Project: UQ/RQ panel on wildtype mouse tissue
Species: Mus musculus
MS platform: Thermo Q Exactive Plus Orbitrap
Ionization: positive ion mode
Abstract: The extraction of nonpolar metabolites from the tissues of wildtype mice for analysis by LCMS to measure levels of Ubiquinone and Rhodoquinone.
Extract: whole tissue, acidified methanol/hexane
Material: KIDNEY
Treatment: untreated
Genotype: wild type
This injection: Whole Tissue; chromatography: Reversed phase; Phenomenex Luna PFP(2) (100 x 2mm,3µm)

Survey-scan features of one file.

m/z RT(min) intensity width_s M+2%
785.598 1.82 6.8e4 1 -
806.543 1.82 2.4e5 6 -
822.489 1.82 6.2e4 5 -
828.519 1.82 6.0e4 2 -
763.585 1.82 7.3e4 4 -
801.684 1.82 6.3e4 0 -
838.529 1.83 1.8e5 2 -
824.612 1.83 6.6e4 1 -
828.537 1.83 6.6e4 2 -
807.533 1.83 1.2e5 1 -
763.444 1.84 1.3e5 8 -
769.444 1.84 2.8e5 16 -
797.567 1.84 7.7e4 2 -
856.564 1.84 8.0e4 10 -
801.682 1.84 7.3e4 1 -
806.544 1.85 2.3e5 2 -
807.511 1.85 1.3e5 1 -
768.180 1.85 1.3e5 22 -
926.521 1.85 6.3e4 1 -
876.598 1.85 8.4e4 2 -
800.541 1.85 7.7e4 2 -
828.532 1.85 6.6e4 4 -
809.584 1.85 2.5e5 2 -
805.560 1.85 7.4e4 3 -
858.512 1.85 9.0e4 2 -
840.542 1.85 8.4e4 2 -
785.598 1.86 7.8e4 5 -
813.665 1.86 1.9e5 3 -
839.544 1.86 8.4e4 1 -
756.562 1.86 7.1e4 10 -
992.036 1.86 1.2e5 6 -
765.529 1.86 9.1e4 1 -
854.571 1.86 7.9e4 12 -
854.563 1.86 7.3e4 2 -
807.532 1.87 1.3e5 1 -
763.462 1.87 1.2e5 1 -
801.701 1.87 7.3e4 2 -
833.582 1.87 8.8e4 3 -
797.559 1.87 6.7e4 3 -
992.551 1.87 1.2e5 6 -
806.555 1.87 2.3e5 1 -
858.483 1.87 5.7e4 1 -
809.585 1.88 2.6e5 3 -
842.604 1.88 1.3e5 4 -
768.932 1.88 1.0e5 7 -
891.591 1.88 8.0e4 51 -
792.060 1.88 7.4e4 1 -
816.547 1.88 7.5e4 8 -
792.041 1.89 8.4e4 6 -
877.328 1.89 6.0e4 11 -
800.537 1.89 8.4e4 5 -
876.594 1.89 7.4e4 2 -
735.568 1.89 6.7e4 1 -
817.469 1.89 6.7e4 6 -
899.583 1.89 5.9e4 3 -
857.759 1.90 6.1e4 82 -
934.544 1.90 6.8e4 3 -
822.488 1.90 6.2e4 3 -
839.550 1.90 7.2e4 2 -
792.057 1.90 7.0e4 1 -
769.182 1.90 6.9e4 8 -
624.503 1.91 7.9e4 24 -
928.587 1.91 9.4e4 39 -
707.171 1.91 6.5e4 3 -
847.527 1.91 6.2e4 7 -
858.508 1.91 7.5e4 1 -
876.601 1.91 7.3e4 1 -
706.170 1.92 9.7e4 3 -
803.567 1.92 6.7e4 2 -
833.589 1.92 6.6e4 1 -
853.538 1.92 6.6e4 4 -
797.572 1.92 6.1e4 1 -
816.705 1.93 1.0e5 3 -
801.681 1.93 6.6e4 2 -
816.718 1.93 8.3e4 2 -
765.533 1.93 9.2e4 6 -
756.564 1.94 7.1e4 3 -
785.596 1.94 8.6e4 2 -
876.594 1.94 7.1e4 4 -
853.533 1.94 7.0e4 0 -
665.459 1.94 6.3e4 125 -
824.588 1.94 5.9e4 2 -
838.530 1.95 1.8e5 8 -
884.546 1.95 7.6e4 7 -
856.568 1.95 6.5e4 1 -
926.524 1.95 6.2e4 15 -
739.561 1.95 7.8e4 5 -
941.490 1.95 6.0e4 2 -
838.555 1.95 1.5e5 1 -
934.538 1.95 6.7e4 6 -
807.566 1.96 1.5e5 2 -
863.581 1.96 9.1e4 6 -
828.540 1.96 6.9e4 4 -
704.575 1.96 8.7e4 5 -
858.514 1.96 8.2e4 2 -
840.539 1.96 6.4e4 1 -
763.443 1.96 1.1e5 13 -
763.587 1.97 8.5e4 17 -
636.545 1.97 7.1e4 55 -
906.618 1.97 1.4e5 103 -
833.584 1.97 8.5e4 4 -
813.664 1.98 2.1e5 7 -
800.028 1.98 5.7e4 5 -
852.519 1.98 1.2e5 1 -
776.441 1.98 8.6e4 10 -
828.533 1.98 6.7e4 3 -
941.483 1.98 6.5e4 82 -
858.512 1.99 7.0e4 1 -
839.555 1.99 7.3e4 4 -
803.574 1.99 6.7e4 4 -
863.575 2.00 7.8e4 5 -
852.534 2.00 1.4e5 1 -
856.583 2.00 7.1e4 1 -
803.563 2.00 6.1e4 2 -
785.594 2.01 8.9e4 2 -
882.609 2.01 8.9e4 2 -
765.531 2.01 8.9e4 3 -
803.576 2.01 6.0e4 1 -
852.526 2.01 1.2e5 1 -
792.057 2.01 7.6e4 3 -
813.659 2.02 1.7e5 2 -
816.704 2.02 1.1e5 1 -
704.575 2.02 7.9e4 2 -
807.564 2.02 1.6e5 3 -
768.931 2.02 9.8e4 5 -
769.790 2.02 9.2e4 1 -
813.674 2.03 1.9e5 3 -
785.518 2.03 1.5e5 54 -
769.849 2.03 1.3e5 1 -
816.551 2.03 8.0e4 11 -
797.575 2.03 6.1e4 2 -
882.603 2.03 9.4e4 2 -
876.581 2.03 7.1e4 2 -
852.539 2.03 1.7e5 2 -
882.613 2.04 6.6e4 1 -
769.334 2.04 1.9e5 24 -
769.182 2.04 6.3e4 22 -
785.594 2.04 9.3e4 2 -
853.543 2.04 8.2e4 9 -
770.441 2.04 8.1e4 2 -
902.593 2.04 6.8e4 7 -
826.556 2.04 6.3e4 2 -
803.557 2.04 7.8e4 2 -
739.564 2.04 6.1e4 1 -
856.587 2.05 8.9e4 3 -
704.573 2.05 8.9e4 2 -
856.575 2.05 9.0e4 5 -
792.426 2.05 6.7e4 2 -
876.596 2.05 6.5e4 2 -
800.031 2.05 6.5e4 1 -
776.438 2.05 8.1e4 2 -
769.441 2.06 2.3e5 4 -
801.702 2.06 7.8e4 10 -
817.466 2.06 6.7e4 15 -
798.534 2.06 2.9e5 140 -
768.785 2.06 1.4e5 1 -
839.529 2.06 8.0e4 1 -
803.574 2.06 6.7e4 4 -
882.585 2.06 5.8e4 1 -
797.557 2.07 5.8e4 1 -
704.564 2.07 8.6e4 2 -
927.520 2.07 6.0e4 5 -
792.056 2.07 6.6e4 1 -
884.546 2.07 6.1e4 3 -
768.098 2.07 5.9e4 5 -
813.675 2.07 1.8e5 1 -
735.573 2.07 8.6e4 32 -
816.542 2.07 6.3e4 1 -
858.485 2.08 6.3e4 1 -
792.428 2.08 7.1e4 1 -
838.528 2.08 1.6e5 3 -
635.538 2.08 1.3e5 97 -
776.439 2.08 8.1e4 1 -
840.555 2.08 8.0e4 1 -
630.172 2.08 7.4e4 4 -
770.442 2.08 7.7e4 1 -
839.558 2.08 6.8e4 1 -
840.538 2.09 7.9e4 8 -
800.025 2.09 7.2e4 8 -
624.503 2.09 7.9e4 4 -
803.558 2.10 7.3e4 1 -
765.533 2.10 1.0e5 6 -
801.699 2.11 7.6e4 3 -
882.585 2.12 6.2e4 5 -
769.849 2.12 1.3e5 7 -
769.790 2.12 1.0e5 3 -
839.530 2.12 7.5e4 2 -
876.580 2.12 6.1e4 3 -
785.584 2.12 8.6e4 1 -
704.568 2.13 9.1e4 4 -
863.577 2.13 9.6e4 13 -
801.702 2.13 6.7e4 1 -
934.537 2.13 6.4e4 7 -
739.564 2.13 6.1e4 3 -
872.715 2.13 6.1e4 23 -
698.553 2.13 7.7e4 4 -
814.674 2.13 2.0e5 47 -
880.626 2.13 1.5e5 4 -
768.180 2.13 1.2e5 18 -
916.573 2.13 6.0e4 4 -
685.434 2.13 5.8e4 29 -
816.715 2.14 9.8e4 13 -
768.785 2.14 1.9e5 7 -
768.931 2.14 9.4e4 12 -
840.543 2.14 6.8e4 2 -
884.538 2.15 8.2e4 10 -
785.595 2.15 8.8e4 3 -
824.581 2.15 7.5e4 2 -
800.542 2.16 8.8e4 1 -
824.592 2.16 7.5e4 2 -
858.507 2.16 6.0e4 1 -
807.563 2.17 1.8e5 2 -
807.582 2.17 1.8e5 3 -
826.553 2.17 5.9e4 6 -
828.541 2.18 9.6e4 25 -
800.023 2.18 6.4e4 1 -
763.443 2.18 1.0e5 6 -
931.532 2.18 5.9e4 2 -
852.538 2.18 1.6e5 9 -
800.531 2.18 6.9e4 1 -
813.667 2.18 1.9e5 7 -
785.581 2.19 9.5e4 3 -
856.584 2.19 9.0e4 6 -
833.590 2.19 1.0e5 21 -
876.582 2.19 6.5e4 3 -
816.702 2.19 1.0e5 1 -
765.538 2.19 1.0e5 11 -
838.553 2.19 1.4e5 1 -
925.514 2.19 1.2e5 46 -
854.572 2.20 9.0e4 14 -
824.576 2.20 7.9e4 1 -
884.535 2.20 6.9e4 4 -
872.714 2.20 5.8e4 7 -
934.536 2.21 6.2e4 7 -
856.588 2.21 7.9e4 1 -
807.563 2.21 1.6e5 1 -
856.564 2.21 7.0e4 2 -
852.529 2.21 1.3e5 11 -
858.512 2.21 7.4e4 3 -
769.444 2.22 2.7e5 1 -
813.676 2.22 1.8e5 2 -
785.585 2.22 9.2e4 2 -
900.611 2.22 8.4e4 1 -
801.701 2.22 7.1e4 14 -
840.540 2.22 8.2e4 13 -
813.657 2.24 1.6e5 0 -
861.544 2.25 6.4e4 1 -
816.545 2.25 7.0e4 2 -
730.552 2.25 5.9e4 5 -
805.560 2.25 9.6e4 27 -
785.596 2.25 9.0e4 2 -
769.440 2.26 2.0e5 3 -
792.426 2.26 6.2e4 3 -
817.468 2.26 6.0e4 5 -
900.604 2.26 8.7e4 2 -
776.438 2.26 7.7e4 3 -
770.441 2.26 7.7e4 3 -
768.098 2.26 6.3e4 3 -
807.565 2.27 1.8e5 1 -
885.545 2.27 1.0e5 1 -
792.056 2.27 6.2e4 5 -
884.587 2.28 7.8e4 1 -
763.590 2.28 7.4e4 5 -
800.532 2.28 6.3e4 6 -
801.682 2.29 6.9e4 2 -
803.567 2.30 6.7e4 2 -
856.579 2.30 7.6e4 1 -
763.444 2.30 1.0e5 33 -
824.579 2.30 6.1e4 1 -
816.714 2.31 9.9e4 28 -
854.575 2.31 6.6e4 2 -
900.609 2.31 8.9e4 1 -
803.552 2.31 7.3e4 1 -
776.438 2.32 7.9e4 2 -
809.580 2.32 2.6e5 12 -
900.596 2.32 9.5e4 1 -
803.566 2.32 6.6e4 1 -
765.544 2.33 9.1e4 4 -
785.594 2.33 7.8e4 1 -
839.532 2.33 8.9e4 28 -
931.528 2.33 6.3e4 4 -
824.592 2.34 6.9e4 5 -
833.582 2.34 6.8e4 1 -
763.584 2.34 6.6e4 2 -
994.557 2.34 9.3e4 5 -
902.594 2.34 6.0e4 5 -
731.267 2.35 7.3e4 7 -
769.849 2.35 1.1e5 71 -
768.931 2.35 9.4e4 4 -
934.535 2.35 6.9e4 6 -
845.637 2.35 5.7e4 1 -
904.591 2.35 2.8e5 139 -
858.521 2.35 7.8e4 1 -
877.324 2.36 9.9e4 8 -
800.528 2.36 6.2e4 3 -
902.586 2.36 7.3e4 1 -
805.562 2.36 8.0e4 15 -
816.546 2.37 7.8e4 21 -
902.595 2.37 6.2e4 2 -
864.597 2.38 2.0e5 76 -
844.620 2.38 1.4e5 4 -
803.569 2.38 6.1e4 2 -
878.628 2.38 6.4e4 1 -
817.467 2.38 6.4e4 5 -
800.027 2.38 5.7e4 8 -
900.590 2.39 1.1e5 6 -
833.577 2.39 6.5e4 2 -
856.567 2.39 7.6e4 3 -
934.528 2.39 5.9e4 1 -
800.531 2.39 6.1e4 2 -
768.783 2.39 1.9e5 23 -
852.535 2.39 1.2e5 1 -
840.548 2.40 8.3e4 1 -
803.574 2.41 6.2e4 2 -
817.442 2.41 7.0e4 4 -
768.178 2.42 7.5e4 2 -
934.537 2.42 6.6e4 11 -
800.541 2.42 6.9e4 1 -
714.558 2.43 5.8e4 2 -
863.604 2.44 9.4e4 2 -
768.930 2.44 7.9e4 4 -
813.674 2.44 1.7e5 2 -
884.594 2.44 1.5e5 3 -
858.513 2.44 9.4e4 5 -
824.593 2.44 7.0e4 3 -
816.559 2.45 8.0e4 2 -
801.701 2.45 6.7e4 6 -
854.569 2.45 6.1e4 10 -
765.550 2.46 1.0e5 4 -
768.178 2.46 9.4e4 3 -
818.599 2.46 7.0e4 1 -
856.574 2.47 7.0e4 5 -
860.511 2.47 6.3e4 2 -
803.555 2.47 6.9e4 2 -
730.550 2.47 6.0e4 13 -
813.657 2.48 1.8e5 3 -
840.541 2.48 8.9e4 11 -
817.467 2.48 6.2e4 1 -
803.569 2.48 6.8e4 2 -
856.562 2.48 8.3e4 1 -
797.577 2.48 6.1e4 4 -
817.443 2.49 7.0e4 1 -
928.588 2.49 7.7e4 59 -
818.597 2.49 6.2e4 1 -
860.500 2.49 6.0e4 2 -
768.930 2.50 8.1e4 1 -
852.531 2.50 1.2e5 6 -
856.578 2.50 6.4e4 1 -
858.518 2.51 9.7e4 6 -
803.569 2.51 7.1e4 3 -
905.602 2.52 1.6e5 135 -
785.589 2.52 9.9e4 2 -
768.178 2.52 7.5e4 3 -
900.597 2.52 6.8e4 4 -
824.589 2.52 6.6e4 5 -
817.466 2.53 6.4e4 3 -
931.525 2.54 6.3e4 3 -
803.556 2.54 5.8e4 2 -
768.930 2.55 7.8e4 8 -
813.659 2.56 1.9e5 6 -
863.608 2.56 8.6e4 5 -
817.443 2.56 8.2e4 6 -
824.577 2.57 8.0e4 3 -
768.178 2.57 7.4e4 2 -
858.509 2.57 6.8e4 4 -
856.590 2.57 6.6e4 1 -
852.534 2.57 1.2e5 4 -
818.576 2.57 6.1e4 1 -
785.582 2.58 9.5e4 3 -
805.554 2.58 6.7e4 1 -
900.581 2.58 6.0e4 3 -
863.620 2.59 9.0e4 1 -
785.593 2.59 7.1e4 1 -
801.701 2.59 6.9e4 6 -
814.673 2.60 1.9e5 13 -
813.669 2.60 1.9e5 2 -
824.582 2.60 7.0e4 2 -
902.588 2.60 5.8e4 4 -
763.598 2.60 6.1e4 1 -
876.556 2.61 6.0e4 1 -
878.619 2.61 6.8e4 9 -
815.541 2.61 1.1e5 76 -
803.551 2.61 8.3e4 7 -
818.599 2.61 7.5e4 19 -
785.584 2.62 1.1e5 14 -
829.550 2.62 8.7e4 9 -
860.515 2.62 7.1e4 8 -
802.559 2.62 1.5e5 118 -
838.551 2.62 1.4e5 1 -
824.570 2.62 9.7e4 3 -
803.541 2.62 7.8e4 2 -
853.548 2.63 1.1e5 11 -
878.606 2.63 6.0e4 1 -
685.432 2.63 6.0e4 37 -
833.585 2.63 1.3e5 7 -
826.554 2.63 7.4e4 2 -
876.575 2.63 7.1e4 3 -
813.543 2.63 1.8e5 92 -
763.590 2.63 6.7e4 13 -
852.546 2.63 2.0e5 9 -
